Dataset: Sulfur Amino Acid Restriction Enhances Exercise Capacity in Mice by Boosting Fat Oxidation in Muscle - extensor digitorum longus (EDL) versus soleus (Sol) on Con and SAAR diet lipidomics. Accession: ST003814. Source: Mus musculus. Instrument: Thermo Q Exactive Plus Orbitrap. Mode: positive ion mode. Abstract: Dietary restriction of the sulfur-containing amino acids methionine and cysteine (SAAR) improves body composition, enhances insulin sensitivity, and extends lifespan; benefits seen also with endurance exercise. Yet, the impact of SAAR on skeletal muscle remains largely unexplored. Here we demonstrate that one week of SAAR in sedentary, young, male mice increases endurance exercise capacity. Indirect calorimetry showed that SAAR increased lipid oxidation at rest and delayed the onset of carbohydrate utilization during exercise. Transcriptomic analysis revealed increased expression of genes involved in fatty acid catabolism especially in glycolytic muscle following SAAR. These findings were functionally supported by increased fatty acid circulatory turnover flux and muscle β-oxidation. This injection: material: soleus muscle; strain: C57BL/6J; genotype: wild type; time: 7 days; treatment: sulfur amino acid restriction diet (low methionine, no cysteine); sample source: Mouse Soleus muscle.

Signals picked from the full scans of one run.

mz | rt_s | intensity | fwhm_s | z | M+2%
772.526 | 850 | 1.2e7 | 8 | 1 | 12
734.569 | 852 | 3.8e8 | 10 | 1 | 11
756.550 | 852 | 4.3e6 | 10 | 1 | -
790.542 | 854 | 1.7e8 | 11 | 1 | 14
790.568 | 856 | 1.6e8 | 10 | 1 | -
820.583 | 856 | 6.1e7 | 10 | 1 | 15
535.435 | 856 | 1.5e7 | 10 | 1 | 7
858.599 | 856 | 8.3e6 | 11 | 1 | 17
772.583 | 857 | 1.1e7 | 11 | 1 | 13
742.537 | 857 | 1.1e7 | 11 | 1 | 11
766.536 | 859 | 1.9e7 | 10 | 1 | 11
766.571 | 860 | 2.0e7 | 10 | 1 | 12
742.573 | 860 | 1.7e7 | 10 | 1 | -
796.583 | 860 | 8.2e6 | 11 | 1 | 14
840.551 | 860 | 3.5e6 | 10 | 1 | 21
792.586 | 861 | 6.0e7 | 19 | 1 | -
760.585 | 864 | 6.7e8 | 12 | 1 | 12
744.591 | 864 | 6.0e6 | 12 | 1 | 14
782.565 | 865 | 1.1e7 | 14 | 1 | -
816.588 | 868 | 1.3e7 | 11 | 1 | -
778.536 | 870 | 2.3e7 | 10 | 1 | 12
768.587 | 870 | 7.1e6 | 12 | 1 | 11
818.604 | 871 | 1.2e7 | 10 | 1 | 14
519.440 | 871 | 9.6e6 | 10 | 1 | 5
745.622 | 871 | 5.3e6 | 8 | 1 | 11
822.599 | 871 | 5.0e6 | 11 | 1 | 13
580.602 | 871 | 3.9e6 | 10 | 1 | 7
748.527 | 872 | 2.2e8 | 8 | 1 | 13
418.367 | 872 | 8.4e7 | 7 | 1 | 4
701.618 | 872 | 2.5e7 | 12 | 1 | 12
766.536 | 872 | 1.7e7 | 10 | - | -
685.623 | 872 | 1.1e7 | 11 | 1 | 13
681.649 | 872 | 4.6e6 | 14 | 1 | 10
338.341 | 872 | 4.1e6 | 8 | 1 | -
770.507 | 872 | 3.6e6 | 8 | 1 | 11
660.307 | 874 | 1.5e8 | 7 | 1 | 4
677.333 | 874 | 4.7e7 | 7 | 1 | 5
682.289 | 874 | 1.8e7 | 7 | 1 | 4
794.603 | 874 | 1.5e7 | 8 | 1 | 14
720.365 | 874 | 6.6e6 | 7 | 1 | -
391.283 | 874 | 5.5e6 | 8 | 1 | -
860.614 | 874 | 4.3e6 | 10 | 1 | 18
724.526 | 875 | 2.4e7 | 8 | 1 | 11
700.526 | 875 | 7.2e6 | 7 | 1 | 10
748.582 | 875 | 4.7e6 | 7 | 1 | -
718.537 | 877 | 8.3e6 | 8 | 1 | 9
856.579 | 878 | 1.1e7 | 17 | 1 | 15
834.601 | 881 | 1.4e9 | 14 | 1 | 15
838.608 | 881 | 5.6e6 | 14 | 1 | -
718.573 | 881 | 4.9e6 | 15 | 1 | -
774.542 | 882 | 2.3e7 | 14 | 1 | 11
786.600 | 885 | 2.7e8 | 14 | 1 | 13
720.589 | 886 | 5.6e6 | 12 | 1 | 13
810.600 | 888 | 2.3e8 | 11 | 1 | 15
750.542 | 888 | 1.8e7 | 10 | 1 | -
726.542 | 889 | 3.9e6 | 10 | 1 | 11
752.559 | 889 | 3.9e6 | 7 | 1 | 15
860.614 | 890 | 1.4e7 | 11 | 1 | -
774.600 | 890 | 8.4e6 | 11 | 1 | 14
744.589 | 892 | 4.3e6 | 11 | 1 | -
792.554 | 895 | 5.0e8 | 14 | 1 | 14
651.534 | 895 | 3.5e6 | 14 | 1 | 11
746.605 | 896 | 2.2e7 | 12 | 1 | 11
463.331 | 896 | 1.6e7 | 10 | 1 | 5
607.390 | 896 | 5.8e6 | 10 | 1 | 9
759.637 | 897 | 2.9e7 | 11 | 1 | 12
768.553 | 900 | 6.2e7 | 12 | 1 | 12
744.553 | 900 | 2.4e7 | 14 | 1 | 11
669.333 | 901 | 1.2e7 | 10 | 1 | 4
812.614 | 903 | 1.0e8 | 10 | 1 | 15
818.568 | 903 | 5.8e6 | 11 | 1 | -
762.600 | 904 | 9.6e7 | 11 | 1 | 12
537.535 | 904 | 4.7e6 | 10 | 1 | 6
796.619 | 904 | 3.7e6 | 10 | 1 | 14
848.614 | 906 | 6.6e7 | 10 | 1 | 16
818.604 | 906 | 1.7e7 | 11 | 1 | -
702.542 | 907 | 1.9e7 | 11 | 1 | 6
837.618 | 908 | 9.0e7 | 11 | - | -
800.614 | 908 | 1.3e7 | 10 | 1 | 13
824.615 | 910 | 7.2e6 | 11 | 1 | 14
563.466 | 911 | 2.3e7 | 10 | 1 | 7
785.653 | 911 | 9.8e6 | 18 | 1 | -
862.630 | 913 | 3.1e7 | 14 | 1 | -
820.620 | 913 | 1.2e7 | 14 | 1 | -
788.616 | 914 | 3.2e8 | 12 | 1 | 14
770.569 | 914 | 1.0e7 | 10 | 1 | 12
720.553 | 915 | 4.2e6 | 10 | 1 | 12
772.622 | 915 | 3.9e6 | 12 | 1 | 11
728.558 | 917 | 1.6e7 | 17 | 1 | 9
811.667 | 918 | 5.3e7 | 12 | 1 | 15
806.568 | 918 | 2.8e7 | 11 | 1 | 13
776.559 | 921 | 1.2e8 | 11 | 1 | -
794.568 | 921 | 5.5e7 | 11 | 1 | -
608.524 | 921 | 9.5e6 | 12 | 1 | 8
838.630 | 922 | 6.3e7 | 11 | 1 | 15
773.653 | 922 | 1.6e7 | 10 | 1 | 11
547.471 | 922 | 1.5e7 | 10 | 1 | 7
564.498 | 922 | 7.6e6 | 10 | 1 | 7
391.283 | 924 | 4.8e6 | 26 | - | -
831.694 | 924 | 4.5e6 | 10 | 1 | 14
753.561 | 925 | 1.0e7 | 10 | 1 | -
746.569 | 926 | 1.8e7 | 11 | 1 | 11
799.667 | 926 | 1.6e7 | 17 | 1 | 13
814.631 | 928 | 4.6e7 | 12 | 1 | 14
684.202 | 928 | 3.7e6 | 10 | 1 | 37
627.451 | 929 | 5.5e6 | 10 | 1 | 9
566.550 | 931 | 1.6e7 | 8 | 1 | 7
548.540 | 931 | 8.5e6 | 10 | 1 | 8
682.540 | 931 | 7.1e6 | 10 | 1 | 11
864.643 | 931 | 5.7e6 | 18 | - | -
962.764 | 931 | 5.1e6 | 14 | 1 | 21
778.571 | 932 | 3.0e7 | 19 | 1 | -
983.874 | 932 | 4.0e6 | 37 | 1 | 25
338.341 | 932 | 3.9e6 | 24 | 1 | -
701.618 | 933 | 4.6e7 | 26 | 1 | -
685.623 | 933 | 1.4e7 | 36 | 1 | -
796.584 | 933 | 1.2e7 | 11 | 1 | 13
681.649 | 933 | 8.2e6 | 35 | 1 | -
634.540 | 935 | 2.1e7 | 6 | 1 | 8
748.621 | 935 | 7.9e6 | 11 | 1 | -
802.631 | 936 | 1.1e7 | 10 | 1 | 10
780.585 | 936 | 6.8e6 | 12 | 1 | 14
772.584 | 936 | 4.0e6 | 11 | 1 | 12
584.524 | 938 | 4.7e6 | 11 | 1 | 8
736.542 | 939 | 7.0e7 | 18 | 1 | 11
780.568 | 939 | 5.2e7 | 15 | 1 | 14
762.557 | 939 | 2.1e7 | 22 | 1 | -
752.538 | 939 | 9.5e6 | 18 | 1 | 15
760.524 | 939 | 9.1e6 | 25 | - | -
820.583 | 939 | 8.1e6 | 11 | 1 | -
722.526 | 939 | 5.1e6 | 18 | 1 | -
663.454 | 940 | 1.7e9 | 14 | 1 | 11
750.557 | 940 | 3.9e8 | 19 | 1 | 14
764.572 | 940 | 2.8e8 | 18 | 1 | 15
680.478 | 940 | 2.6e8 | 14 | 1 | 11
723.510 | 940 | 2.4e7 | 15 | 1 | 12
708.510 | 940 | 1.8e7 | 21 | 1 | 10
685.433 | 940 | 9.2e6 | 19 | 1 | 11
848.667 | 940 | 6.2e6 | 18 | 1 | 19
327.077 | 942 | 1.1e8 | 11 | 1 | 1
383.140 | 942 | 1.0e8 | 11 | 1 | 2
778.588 | 942 | 1.5e7 | 11 | 1 | -
251.046 | 942 | 1.2e7 | 11 | 1 | -
723.599 | 942 | 1.0e7 | 11 | 1 | 13
495.265 | 943 | 1.5e8 | 11 | 1 | 6
439.202 | 943 | 1.3e8 | 11 | 1 | 4
551.328 | 943 | 6.1e7 | 11 | 1 | 7
607.390 | 943 | 4.8e7 | 11 | 1 | 10
787.667 | 944 | 1.8e8 | 11 | 1 | 14
773.536 | 944 | 6.0e6 | 25 | 1 | 15
774.635 | 944 | 5.1e6 | 10 | 1 | 12
683.488 | 944 | 5.0e6 | 14 | 1 | -
809.649 | 944 | 3.7e6 | 8 | 1 | -
721.506 | 946 | 1.7e7 | 19 | 1 | -
759.521 | 946 | 1.6e7 | 25 | - | -
745.506 | 946 | 1.1e7 | 22 | 1 | 15
813.683 | 949 | 3.2e8 | 11 | 1 | 15
800.660 | 950 | 7.3e6 | 11 | 1 | 14
835.664 | 950 | 6.8e6 | 14 | 1 | 13
790.630 | 950 | 6.5e6 | 11 | 1 | 11
730.574 | 954 | 2.3e7 | 11 | 1 | 9
658.541 | 954 | 1.5e7 | 11 | 1 | 8
697.364 | 954 | 1.4e7 | 14 | 1 | 5
565.566 | 956 | 6.2e6 | 13 | 1 | 7
828.648 | 956 | 3.6e6 | 11 | 1 | 16
610.540 | 957 | 4.7e7 | 10 | 1 | 9
816.646 | 957 | 2.5e7 | 11 | 1 | 14
634.540 | 957 | 3.6e6 | 8 | 1 | -
780.589 | 958 | 7.8e6 | 11 | 1 | -
684.555 | 961 | 1.5e7 | 8 | 1 | 11
789.684 | 961 | 6.4e6 | 10 | 1 | 12
784.665 | 963 | 3.9e6 | 10 | 1 | -
804.589 | 964 | 1.4e7 | 11 | 1 | -
660.556 | 964 | 7.0e6 | 10 | 1 | 9
816.702 | 964 | 5.3e6 | 8 | 1 | 6
636.556 | 965 | 5.2e7 | 10 | 1 | 10
810.680 | 965 | 6.7e6 | 11 | 1 | 14
641.511 | 965 | 3.5e6 | 10 | 1 | 7
801.684 | 967 | 1.1e8 | 11 | 1 | 14
774.600 | 968 | 4.2e6 | 11 | 1 | 12
823.665 | 968 | 4.0e6 | 13 | 1 | 11
686.571 | 972 | 3.9e6 | 11 | 1 | 13
686.654 | 975 | 6.8e6 | 13 | 1 | 11
669.628 | 975 | 5.9e6 | 13 | 1 | 11
756.733 | 975 | 5.0e6 | 13 | 1 | 16
586.540 | 976 | 2.9e7 | 11 | 1 | 8
967.879 | 976 | 6.0e6 | 13 | 1 | 23
655.483 | 976 | 4.3e6 | 10 | 1 | 11
551.503 | 978 | 8.4e6 | 11 | 1 | 7
313.273 | 982 | 7.9e6 | 17 | 1 | -
612.556 | 984 | 8.6e7 | 10 | 1 | 9
577.519 | 984 | 7.8e6 | 13 | 1 | 9
339.289 | 984 | 6.1e6 | 18 | 1 | -
617.510 | 984 | 6.0e6 | 8 | 1 | 11
626.535 | 986 | 9.6e6 | 11 | 1 | 9
837.680 | 986 | 6.9e6 | 14 | 1 | 12
815.699 | 988 | 1.5e8 | 11 | 1 | 15
828.691 | 990 | 2.3e7 | 11 | 1 | 16
646.612 | 992 | 5.9e6 | 10 | 1 | 9
810.681 | 992 | 4.8e6 | 11 | 1 | -
